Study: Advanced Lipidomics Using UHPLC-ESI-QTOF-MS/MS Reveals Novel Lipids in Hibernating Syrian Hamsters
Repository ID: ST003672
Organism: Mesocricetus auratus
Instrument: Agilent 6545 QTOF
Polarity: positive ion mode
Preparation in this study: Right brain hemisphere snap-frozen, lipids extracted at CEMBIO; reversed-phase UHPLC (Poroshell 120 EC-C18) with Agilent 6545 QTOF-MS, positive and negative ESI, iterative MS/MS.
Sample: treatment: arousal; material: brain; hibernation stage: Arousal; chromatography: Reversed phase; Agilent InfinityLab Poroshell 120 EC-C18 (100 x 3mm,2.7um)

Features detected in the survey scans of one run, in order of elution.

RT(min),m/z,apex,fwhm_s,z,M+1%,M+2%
6.15,701.558,2.7e3,7,1,51,-
6.15,843.514,5.9e2,6,-,-,-
6.15,1251.839,5.7e2,5,1,103,-
6.16,902.574,3.3e3,6,1,55,16
6.16,557.449,1.7e3,29,1,49,-
6.16,1011.514,1.0e3,6,1,62,-
6.16,1117.459,9.6e2,8,1,77,-
6.16,971.499,8.8e2,6,1,51,-
6.16,900.551,7.2e2,6,1,72,-
6.16,951.492,6.5e2,7,-,-,-
6.18,395.305,1.3e3,12,-,-,-
6.18,409.320,1.3e3,7,-,-,-
6.18,429.290,1.1e3,12,-,-,-
6.18,838.557,9.1e2,9,1,54,-
6.18,936.623,7.5e2,6,-,-,-
6.18,641.545,6.2e2,49,-,-,-
6.18,592.464,6.1e2,17,-,-,-
6.18,462.289,5.5e2,111,-,-,-
6.18,284.179,5.0e2,60,-,-,-
6.20,605.455,3.8e3,22,1,44,-
6.20,1546.881,3.1e3,7,1,89,41
6.20,704.522,1.2e3,15,1,39,-
6.20,649.519,1.1e3,9,1,47,-
6.20,906.525,1.1e3,12,-,-,-
6.20,1181.750,7.0e2,6,1,71,-
6.20,437.355,5.7e2,10,-,-,-
6.20,994.866,5.1e2,5,2,112,-
6.21,1568.864,2.9e3,7,1,95,47
6.21,900.892,1.3e3,6,2,73,-
6.21,493.434,1.1e3,6,1,34,-
6.21,1590.844,8.5e2,6,1,88,-
6.21,565.432,8.2e2,27,-,-,-
6.21,889.900,6.7e2,6,2,112,-
6.21,366.139,6.1e2,8,-,-,-
6.21,386.381,6.0e2,39,-,-,-
6.21,806.920,5.4e2,5,2,105,-
6.21,921.887,4.9e2,4,-,-,-
6.23,884.543,4.1e3,12,-,-,-
6.23,575.502,1.9e3,10,1,42,-
6.23,788.543,1.4e3,7,1,56,-
6.23,569.384,8.0e2,24,1,50,-
6.23,852.475,6.2e2,19,-,-,-
6.25,531.407,4.3e3,27,1,35,13
6.25,808.512,3.7e3,14,1,46,-
6.25,793.498,1.5e3,6,1,57,-
6.25,553.390,1.3e3,22,1,38,-
6.25,771.517,1.3e3,6,1,52,-
6.25,830.494,1.2e3,14,1,49,-
6.25,815.481,8.3e2,7,-,-,-
6.25,700.555,4.9e2,28,-,-,-
6.26,564.429,1.7e3,29,-,-,-
6.26,928.507,7.4e2,13,-,-,-
6.26,874.460,5.1e2,7,-,-,-
6.28,479.404,5.3e2,74,-,-,-
6.28,226.988,5.3e2,130,-,-,-
6.28,466.368,5.2e2,46,-,-,-
6.30,178.125,1.1e3,25,-,-,-
6.30,826.534,5.0e2,9,-,-,-
6.31,880.486,1.7e3,7,1,68,-
6.31,889.231,1.5e3,6,1,82,86
6.33,858.505,3.7e3,6,1,51,20
6.33,251.185,7.1e2,77,-,-,-
6.33,976.493,5.2e2,4,-,-,-
6.33,734.497,4.8e2,20,-,-,-
6.35,856.509,2.2e3,15,1,58,-
6.35,878.491,1.4e3,13,-,-,-
6.35,696.437,5.0e2,18,-,-,-
6.36,754.537,7.3e2,8,1,76,-
6.38,797.532,1.3e3,7,1,61,-
6.38,819.513,1.3e3,8,1,51,-
6.38,912.621,1.0e3,6,1,49,-
6.38,841.496,8.0e2,7,-,-,-
6.38,900.472,6.7e2,15,-,-,-
6.40,726.587,3.5e3,6,1,47,-
6.40,766.580,3.0e3,6,1,42,-
6.40,868.518,1.8e3,7,1,54,-
6.40,814.559,1.6e3,8,1,41,-
6.40,876.549,1.3e3,8,1,52,-
6.40,414.372,6.4e2,55,-,-,-
6.40,879.494,6.1e2,26,-,-,-
6.40,566.428,6.0e2,315,-,-,-
6.40,381.340,5.5e2,46,-,-,-
6.40,950.516,4.8e2,5,-,-,-
6.41,494.566,2.9e3,22,-,-,-
6.41,977.473,9.2e2,16,2,92,-
6.41,944.500,5.7e2,12,2,104,-
6.41,264.964,5.2e2,165,-,-,-
6.43,784.511,3.3e3,16,1,51,19
6.43,966.984,1.0e3,14,-,-,-
6.43,806.491,9.4e2,13,1,66,-
6.43,400.292,7.1e2,204,-,-,-
6.43,699.551,7.0e2,34,-,-,-
6.43,828.475,5.8e2,17,-,-,-
6.43,934.011,5.2e2,7,2,75,-
6.45,721.584,2.3e3,7,1,41,-
6.45,202.217,7.6e2,89,-,-,-
6.45,433.284,6.9e2,185,-,-,-
6.45,258.181,6.7e2,60,-,-,-
6.46,762.507,4.2e3,7,1,46,20
6.46,761.201,2.2e3,7,-,-,-
